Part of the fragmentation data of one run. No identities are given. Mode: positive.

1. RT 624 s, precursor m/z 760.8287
70-100% | 226.954
30-70% | 216.925
10-30% | 158.964; 200.960; 218.918; 336.933; 352.891; 362.921; 690.160; 692.156
0-10% | 218.893; 227.956; 284.905; 354.892; 420.803; 420.972; 430.917; 542.500; 560.258; 689.153; 691.138; 757.515

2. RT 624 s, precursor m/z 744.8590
70-100% | 200.955
10-30% | 158.967; 226.955; 336.929; 404.918
0-10% | 129.985; 216.906; 268.951; 269.990; 270.959; 270.984; 336.900; 430.912; 472.906; 542.487; 741.478

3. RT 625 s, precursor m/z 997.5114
70-100% | 725.564
30-70% | 226.951; 726.562
10-30% | 216.887; 294.931; 336.926; 362.932; 420.873; 542.497; 543.484; 666.393; 666.488; 667.496; 725.478; 727.560
0-10% | 135.005; 146.979; 158.969; 200.957; 270.979; 543.444; 668.503

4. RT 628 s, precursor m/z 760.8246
70-100% | 226.952
30-70% | 158.968; 216.924; 218.927
10-30% | 294.937; 352.901
0-10% | 175.038; 184.079; 192.945; 200.951; 216.865; 228.948; 336.916; 362.924; 366.899; 420.882; 428.929; 429.053; 560.255; 626.810; 691.184; 692.178

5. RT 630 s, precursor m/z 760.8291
70-100% | 226.952
30-70% | 158.966
10-30% | 200.948; 216.923; 218.918; 352.893; 362.913; 420.876; 560.255
0-10% | 135.003; 223.063; 226.884; 237.145; 263.236; 270.963; 286.946; 294.888; 294.935; 336.917; 354.821; 690.169; 693.121

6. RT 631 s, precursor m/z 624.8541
70-100% | 622.036
30-70% | 226.953
10-30% | 158.967; 200.957; 216.920; 301.139; 623.038
0-10% | 175.031; 218.923; 289.951; 302.147; 311.281; 331.960; 336.932; 349.048; 455.939; 475.992; 539.993; 558.030; 558.252; 560.255; 621.931

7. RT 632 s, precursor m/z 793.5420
70-100% | 542.486; 666.484
30-70% | 667.494; 725.553
10-30% | 146.986; 200.952; 216.929; 226.954; 542.400; 543.496; 667.460; 726.556
0-10% | 158.967; 286.891; 294.956; 354.902; 453.246; 544.438; 544.489; 589.231; 666.373; 727.553

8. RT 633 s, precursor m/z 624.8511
70-100% | 622.033
30-70% | 158.965; 226.955
10-30% | 200.953; 216.919; 301.133; 340.357; 349.053; 477.989; 540.000; 558.018; 560.260; 623.026
0-10% | 218.919; 289.953; 331.960; 393.963; 415.967; 456.000; 557.958; 560.184; 622.979

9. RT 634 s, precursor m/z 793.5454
70-100% | 542.492; 666.476; 725.553
30-70% | 226.954; 543.491; 667.480; 726.553
10-30% | 146.982; 544.494; 667.368; 727.573
0-10% | 158.963; 200.951; 216.918; 301.141; 430.894; 502.508; 521.239; 543.432; 589.226; 725.416; 726.469

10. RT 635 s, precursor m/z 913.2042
70-100% | 913.200
10-30% | 226.953
0-10% | 132.982; 146.984; 158.961; 200.956; 218.928; 243.942; 294.939; 301.127; 336.926; 359.027; 362.919; 404.918; 420.846; 430.890; 430.916; 504.978; 542.487; 566.879; 652.468; 725.552

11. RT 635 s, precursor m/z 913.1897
70-100% | 913.195
10-30% | 226.954
0-10% | 158.968; 200.955; 216.916; 223.067; 225.034; 228.932; 265.966; 300.029; 336.936; 355.058; 356.074; 362.924; 430.891; 542.479; 666.446; 666.476; 725.546; 726.575; 910.788; 911.198

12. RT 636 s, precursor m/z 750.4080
70-100% | 709.384
30-70% | 710.384; 711.378
10-30% | 226.951; 712.382
0-10% | 135.002; 158.968; 200.947; 270.981; 352.882; 362.912; 362.935; 693.361; 696.360; 710.210; 710.264; 713.366

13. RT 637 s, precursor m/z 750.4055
70-100% | 709.382
30-70% | 710.388; 711.388
10-30% | 226.950; 709.274; 712.373
0-10% | 135.007; 158.966; 200.961; 216.925; 243.948; 270.979; 276.945; 294.943; 343.237; 362.931; 420.887; 693.343; 710.260; 711.279; 713.386; 750.407

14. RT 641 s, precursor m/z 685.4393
70-100% | 685.439
10-30% | 184.076; 355.063; 359.031
0-10% | 135.000; 150.039; 194.064; 216.926; 219.150; 225.044; 240.097; 244.986; 277.948; 285.001; 336.929; 343.017; 345.148; 360.023

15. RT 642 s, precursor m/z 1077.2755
70-100% | 1077.277
30-70% | 226.955
10-30% | 362.926; 430.917
0-10% | 228.953; 294.926; 301.136; 355.073; 357.054; 373.089; 431.923; 472.905; 474.923; 498.870; 566.887; 634.826; 667.490; 725.514; 725.559; 727.563; 770.839; 869.685

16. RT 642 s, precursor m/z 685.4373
70-100% | 685.440
30-70% | 226.951
10-30% | 158.961; 355.079; 359.024; 429.098
0-10% | 158.926; 167.056; 184.072; 184.892; 227.039; 243.923; 276.896; 301.153; 361.041; 429.066

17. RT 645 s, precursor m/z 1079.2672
70-100% | 1077.265; 1079.270
10-30% | 226.954
0-10% | 158.962; 294.935; 336.927; 362.930; 430.916; 472.886; 540.904; 725.562; 726.551; 878.723; 1076.911; 1077.024; 1077.074

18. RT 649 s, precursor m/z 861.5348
70-100% | 666.483; 725.555
30-70% | 226.953; 542.480; 543.484; 667.489; 726.564
10-30% | 146.977; 200.953; 226.923; 430.921; 472.886; 542.400; 667.436; 725.499
0-10% | 135.006; 158.975; 216.915; 218.920; 256.967; 452.212; 668.461

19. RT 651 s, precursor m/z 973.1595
70-100% | 226.952
30-70% | 362.927; 430.909
10-30% | 294.939; 498.896; 566.896
0-10% | 158.962; 200.950; 227.955; 295.938; 336.921; 349.055; 362.849; 363.926; 431.929; 498.784; 542.487; 560.255; 608.878; 634.848; 666.467; 973.162

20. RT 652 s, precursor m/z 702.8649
70-100% | 184.073; 226.951
10-30% | 158.964
0-10% | 227.958; 294.937; 362.922

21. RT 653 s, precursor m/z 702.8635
70-100% | 184.074; 226.952
10-30% | 158.964
0-10% | 185.077; 227.959; 294.938; 362.923

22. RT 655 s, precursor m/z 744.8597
70-100% | 200.953
30-70% | 226.947
10-30% | 135.004; 158.965; 270.980; 336.925
0-10% | 134.016; 200.918; 216.920; 222.963; 270.004; 277.212; 311.948; 338.929; 349.075; 361.085; 362.954; 404.908; 405.904; 406.976; 412.979; 540.872

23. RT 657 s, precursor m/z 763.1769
70-100% | 763.177
10-30% | 226.952; 299.063; 300.063
0-10% | 158.964; 167.055; 200.951; 216.922; 227.042; 239.066; 239.095; 301.059; 355.075; 357.079; 359.023; 360.030; 361.021; 404.916; 415.017; 417.029; 431.087; 560.271

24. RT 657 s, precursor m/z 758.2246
70-100% | 299.059
30-70% | 167.056; 226.949; 239.095; 300.062; 359.031; 415.033
10-30% | 216.923; 221.076; 225.047; 240.100; 281.050; 295.099; 344.976; 355.071; 356.068; 360.026; 361.027; 414.988; 416.034; 429.077; 503.107

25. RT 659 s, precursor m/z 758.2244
70-100% | 299.061; 359.030
30-70% | 167.057; 225.044; 226.951; 239.094
10-30% | 149.046; 168.061; 240.099; 281.054; 285.011; 300.067; 301.060; 344.980; 355.067; 360.029; 361.026; 415.032; 429.087
0-10% | 357.073; 373.084; 503.114

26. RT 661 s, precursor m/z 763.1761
70-100% | 763.178
0-10% | 158.971; 167.056; 168.054; 216.926; 225.041; 226.045; 226.954; 227.040; 239.091; 299.063; 300.061; 301.056; 355.068; 359.026; 360.026; 361.025; 415.037; 417.022; 417.044; 431.083; 560.263

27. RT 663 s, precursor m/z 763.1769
70-100% | 763.177
0-10% | 167.057; 225.045; 226.952; 239.094; 240.099; 241.093; 299.060; 300.062; 301.060; 302.059; 355.065; 357.066; 359.011; 359.030; 360.028; 361.018; 415.038; 416.031; 417.035; 505.110; 560.272

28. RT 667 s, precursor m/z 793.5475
70-100% | 542.491; 666.482
30-70% | 146.983; 543.496; 725.554; 726.559
10-30% | 226.948; 362.928; 543.471; 667.484; 668.487; 726.508; 727.552
0-10% | 158.965; 200.954; 216.909; 430.917; 447.910; 453.272; 521.245; 544.499; 725.431

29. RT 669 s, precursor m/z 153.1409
70-100% | 153.139
10-30% | 96.076
0-10% | 96.054; 111.082; 112.103; 125.109

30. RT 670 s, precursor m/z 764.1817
70-100% | 764.183
30-70% | 226.950
10-30% | 158.968; 560.239
0-10% | 167.058; 169.047; 200.938; 216.920; 218.898; 218.923; 226.042; 239.096; 299.062; 301.048; 354.890; 359.026; 360.966; 361.000; 416.047; 431.086; 761.566; 762.583

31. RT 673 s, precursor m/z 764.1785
70-100% | 764.178
30-70% | 226.951
10-30% | 95.086; 158.961; 200.950; 216.921; 218.917; 239.095; 300.060; 430.919; 560.264; 761.560; 761.615; 762.574
0-10% | 167.051; 283.055; 299.049; 311.913; 352.897; 360.029; 560.216; 761.657

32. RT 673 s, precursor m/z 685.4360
70-100% | 685.434
10-30% | 184.079; 226.947
0-10% | 175.041; 225.048; 234.923; 243.941; 359.013; 617.527; 681.583

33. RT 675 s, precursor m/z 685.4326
70-100% | 226.953
30-70% | 239.092
10-30% | 158.968; 184.081; 200.936; 284.978; 296.913; 348.985; 355.043; 429.094

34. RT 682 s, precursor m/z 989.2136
70-100% | 987.213; 989.215
30-70% | 226.951
10-30% | 158.965; 294.935; 362.911; 430.905; 515.867; 515.889; 725.561; 726.533
0-10% | 175.036; 243.941; 379.907; 437.175; 447.916; 498.881; 542.478; 582.890; 634.877; 666.484; 702.885

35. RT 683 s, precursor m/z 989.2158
70-100% | 987.206; 989.213
30-70% | 226.950
10-30% | 430.913
0-10% | 158.948; 200.959; 243.943; 311.928; 362.912; 447.858; 447.903; 498.926; 542.475; 566.888; 582.809; 582.886; 583.898; 666.456; 666.496; 725.541; 726.545; 987.070

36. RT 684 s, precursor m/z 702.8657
70-100% | 184.074; 226.952
10-30% | 158.965
0-10% | 184.037; 227.955; 294.941; 362.932

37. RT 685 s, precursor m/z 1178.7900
70-100% | 430.916
30-70% | 226.949; 362.921; 498.902; 566.889; 634.876
10-30% | 294.938; 702.817; 702.877; 725.561; 770.847
0-10% | 158.961; 297.996; 298.023; 432.915; 498.827; 499.886; 566.803; 566.842; 838.854; 906.842; 974.811

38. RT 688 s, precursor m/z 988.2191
70-100% | 988.217
10-30% | 226.951; 362.920
0-10% | 158.970; 243.938; 294.931; 299.069; 311.923; 355.065; 356.067; 373.076; 430.927; 431.091; 447.876; 447.911; 498.902; 542.450; 566.899; 666.470; 702.842; 725.557; 985.247

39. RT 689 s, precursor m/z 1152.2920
70-100% | 1152.288
30-70% | 226.954
10-30% | 158.965; 362.929; 430.916; 474.944; 540.907; 542.118; 608.843; 608.894; 676.831; 725.552; 726.550; 770.841
0-10% | 270.984; 355.067; 362.899; 430.091; 473.911; 498.895; 676.881; 882.641

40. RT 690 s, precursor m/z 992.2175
70-100% | 988.225; 989.218; 990.218
30-70% | 226.952
10-30% | 158.967; 362.916; 430.913; 447.905; 666.490; 725.562; 989.112; 992.214
0-10% | 243.950; 312.045; 364.939; 379.911; 542.501; 566.895; 702.841; 987.220; 988.910; 990.047

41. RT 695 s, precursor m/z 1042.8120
70-100% | 226.955; 430.916
30-70% | 362.927
10-30% | 294.940; 498.891; 566.883; 634.878; 702.872
0-10% | 158.960; 297.975; 379.921; 404.912; 430.852; 431.914; 500.965; 507.922; 566.828; 666.488; 725.558; 772.867; 838.851; 910.806

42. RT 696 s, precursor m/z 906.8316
70-100% | 226.955
30-70% | 362.928
10-30% | 158.967; 294.942; 430.910
0-10% | 226.900; 227.956; 363.926; 498.903; 566.890

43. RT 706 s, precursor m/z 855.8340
70-100% | 226.952
10-30% | 158.964; 243.935; 362.930; 430.911
0-10% | 107.966; 200.954; 216.923; 227.966; 249.195; 294.941; 310.927; 311.015; 311.924; 312.038; 379.919; 447.852; 447.908; 516.011; 542.469; 552.901; 853.609

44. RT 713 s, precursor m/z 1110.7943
70-100% | 226.954; 430.909
30-70% | 362.931; 498.893; 566.902
10-30% | 158.961; 294.932; 363.942; 431.919; 566.873; 634.845; 634.878; 702.868; 725.576
0-10% | 226.888; 430.816; 500.903; 634.758; 635.881; 770.880; 838.857; 906.764

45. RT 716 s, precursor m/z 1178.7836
70-100% | 430.912
30-70% | 226.952; 362.929; 498.894; 566.888
10-30% | 158.968; 294.932; 362.888; 634.885; 702.846; 725.556; 770.848; 838.850; 906.833
0-10% | 270.978; 435.113; 498.850; 515.876; 540.892; 567.895; 726.566; 771.847

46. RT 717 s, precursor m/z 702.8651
70-100% | 226.952
30-70% | 184.075
10-30% | 158.966
0-10% | 185.076; 227.955; 228.962; 294.939; 362.920

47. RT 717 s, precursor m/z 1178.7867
70-100% | 430.914
30-70% | 226.949; 362.928; 498.897; 566.893; 702.868
10-30% | 158.973; 431.918; 634.881; 635.879; 725.562; 770.857
0-10% | 200.959; 294.943; 498.794; 499.908; 500.916; 566.797; 566.831; 567.902; 770.952; 838.831

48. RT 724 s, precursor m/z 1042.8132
70-100% | 226.952; 430.909
30-70% | 362.931
10-30% | 158.964; 294.939; 498.886; 566.882; 634.885; 725.556
0-10% | 226.869; 227.949; 430.781; 431.921; 432.913; 472.927; 499.897; 560.267; 567.912; 651.890; 666.489; 702.834; 702.869

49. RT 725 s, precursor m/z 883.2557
70-100% | 226.952
30-70% | 200.954; 336.924
10-30% | 135.003; 158.962; 270.974; 301.147; 362.926; 404.913; 430.911; 472.900; 540.886; 725.544; 880.680; 880.730; 881.718
0-10% | 294.944; 311.930; 447.912; 474.913; 474.961; 666.498

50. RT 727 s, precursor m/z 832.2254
70-100% | 226.952; 239.094; 299.061; 355.068; 560.260
30-70% | 167.059; 200.953; 225.045; 356.070
10-30% | 158.963; 216.919; 301.056; 336.927; 357.068; 359.015; 359.028; 373.086; 415.031; 416.028; 429.089; 542.493; 561.261

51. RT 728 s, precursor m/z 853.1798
70-100% | 226.952
10-30% | 158.941; 158.970; 243.914; 243.941; 310.931; 362.928; 430.904; 447.894; 666.477; 725.562
0-10% | 146.985; 175.947; 242.950; 294.936; 378.915; 379.929; 448.901; 498.903; 542.496; 543.495; 666.360

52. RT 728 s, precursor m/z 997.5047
70-100% | 725.558
30-70% | 226.948; 666.474; 667.487; 726.561
10-30% | 542.480
0-10% | 158.962; 200.960; 218.920; 226.914; 227.949; 243.941; 336.922; 430.915; 543.498; 560.232; 668.453; 668.512; 725.399; 726.451; 727.537; 727.592

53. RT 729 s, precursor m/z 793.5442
70-100% | 542.488; 666.480; 725.555
30-70% | 543.492; 667.485; 726.557
10-30% | 146.984; 668.498
0-10% | 200.950; 226.947; 542.376; 544.495; 560.270; 668.420; 727.562

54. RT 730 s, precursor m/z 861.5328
70-100% | 542.486; 666.479; 725.558
30-70% | 667.479; 726.553
10-30% | 146.982; 226.949; 543.490
0-10% | 158.967; 200.955; 216.929; 336.939; 520.505; 543.391; 544.484; 560.257; 666.313; 668.506; 696.214; 725.411; 726.438; 727.551

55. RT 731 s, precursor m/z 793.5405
70-100% | 542.484; 666.477
30-70% | 667.483; 725.556; 726.556
10-30% | 146.983; 543.488
0-10% | 226.947; 544.500; 560.264; 668.479; 727.560

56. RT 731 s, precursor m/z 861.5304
70-100% | 542.486; 666.481; 725.550
30-70% | 667.482; 726.556
10-30% | 146.980; 543.488
0-10% | 226.952; 544.493; 560.265; 561.255; 668.484; 727.504; 727.553

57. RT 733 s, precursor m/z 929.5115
70-100% | 725.550
30-70% | 542.488; 666.476; 726.551
10-30% | 226.948; 543.487; 560.253; 667.478; 727.553
0-10% | 146.983; 158.965; 200.949; 544.487; 561.270; 668.483; 696.234; 725.368; 725.431

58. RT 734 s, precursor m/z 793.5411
70-100% | 542.486; 666.478
30-70% | 543.488; 667.481; 725.553; 726.557
10-30% | 146.983
0-10% | 200.953; 226.950; 544.494; 668.486; 727.561

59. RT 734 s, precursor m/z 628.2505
70-100% | 560.261
30-70% | 561.261
10-30% | 226.951; 562.270
0-10% | 158.959; 200.954; 216.924

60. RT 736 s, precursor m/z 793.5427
70-100% | 542.489; 666.481
30-70% | 543.491; 667.486; 725.555; 726.558
10-30% | 146.983; 226.953
0-10% | 158.965; 200.953; 336.925; 404.917; 544.493; 668.483; 727.563

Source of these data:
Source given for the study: animalia
Acquired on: maXis
Preparation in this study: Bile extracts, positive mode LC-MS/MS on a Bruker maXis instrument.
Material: bile
Method: positive mode LC-MS/MS, maXis
Dataset: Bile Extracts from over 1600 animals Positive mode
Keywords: Bile Acids, Animals, Bile Salts
